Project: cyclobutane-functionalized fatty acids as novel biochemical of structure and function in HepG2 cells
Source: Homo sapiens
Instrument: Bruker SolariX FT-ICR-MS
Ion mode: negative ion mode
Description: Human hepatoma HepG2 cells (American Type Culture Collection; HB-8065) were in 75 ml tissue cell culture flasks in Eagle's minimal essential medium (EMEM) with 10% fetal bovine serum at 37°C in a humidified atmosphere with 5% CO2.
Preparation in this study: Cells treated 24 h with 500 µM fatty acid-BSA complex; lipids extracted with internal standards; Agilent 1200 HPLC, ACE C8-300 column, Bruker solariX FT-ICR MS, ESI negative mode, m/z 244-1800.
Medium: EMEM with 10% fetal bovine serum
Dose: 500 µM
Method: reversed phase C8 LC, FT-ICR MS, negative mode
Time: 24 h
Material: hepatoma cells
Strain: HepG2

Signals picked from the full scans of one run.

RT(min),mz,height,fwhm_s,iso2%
50.40,858.601,9.5e4,10,-
50.53,833.590,1.1e5,29,-
50.53,981.097,9.4e4,4,-
50.53,896.538,8.5e4,8,-
50.79,669.088,7.4e4,9,-
50.85,747.548,8.5e4,6,-
50.86,871.529,1.1e5,11,-
50.88,804.558,9.6e4,11,-
50.92,830.591,8.9e4,6,-
50.92,743.525,8.8e4,15,-
50.94,981.100,9.7e4,10,-
51.00,1429.934,1.3e5,15,-
51.01,817.547,8.6e4,14,-
51.03,766.521,8.6e4,13,-
51.04,981.099,1.3e5,12,-
51.13,1401.916,1.3e5,19,-
51.16,718.524,1.1e5,21,-
51.16,716.508,8.0e4,7,-
51.19,875.558,1.4e5,30,-
51.21,669.086,9.2e4,9,-
51.22,258.858,5.9e4,10,-
51.24,276.875,1.1e5,45,-
51.25,276.203,9.2e4,44,-
51.28,752.517,9.7e4,9,-
51.30,831.553,1.4e5,12,-
51.30,966.536,1.2e5,26,-
51.31,794.551,1.4e5,32,-
51.31,267.531,6.9e4,25,-
51.33,916.558,1.1e5,18,-
51.34,829.622,1.1e5,14,-
51.34,964.520,9.4e4,10,-
51.36,879.570,1.2e5,39,-
51.36,258.858,6.2e4,11,-
51.42,268.875,1.0e5,39,-
51.42,802.560,1.0e5,18,-
51.42,809.581,9.4e4,6,-
51.43,778.545,1.2e5,7,-
51.46,806.552,1.4e5,14,-
51.46,249.870,5.9e4,9,-
51.48,751.570,1.3e5,49,-
51.51,862.513,9.4e4,21,-
51.54,269.209,6.3e4,16,-
51.58,791.544,1.1e5,15,-
51.58,802.520,8.3e4,5,-
51.61,837.503,1.3e5,19,-
51.80,669.086,8.8e4,13,-
51.91,648.572,6.4e4,8,-
51.97,272.006,9.5e4,13,-
52.07,982.101,9.7e4,7,-
52.31,223.036,6.8e4,57,-
52.40,981.099,1.2e5,18,-
52.61,223.036,7.0e4,6,-
53.00,981.100,1.2e5,10,-
53.93,669.086,7.9e4,9,-
53.94,648.772,6.3e4,6,-
54.19,223.036,5.5e4,8,-
54.61,981.099,1.4e5,11,-
54.99,981.100,1.3e5,10,-
55.03,669.086,7.4e4,9,-
55.12,981.099,1.2e5,6,-
55.45,981.099,8.4e4,12,-
55.72,981.098,1.1e5,8,-
56.05,981.099,1.2e5,20,-
56.05,828.084,8.6e4,6,-
56.15,649.114,6.7e4,5,-
56.18,223.036,6.0e4,12,-
56.36,981.098,1.2e5,13,-
56.50,649.088,7.7e4,9,-
56.76,649.016,6.2e4,7,-
57.06,981.098,1.3e5,42,-
57.72,981.099,9.8e4,17,-
58.29,828.086,9.5e4,11,-
58.92,981.099,1.1e5,16,-
59.41,223.036,6.4e4,13,-
59.77,672.070,8.4e4,9,-
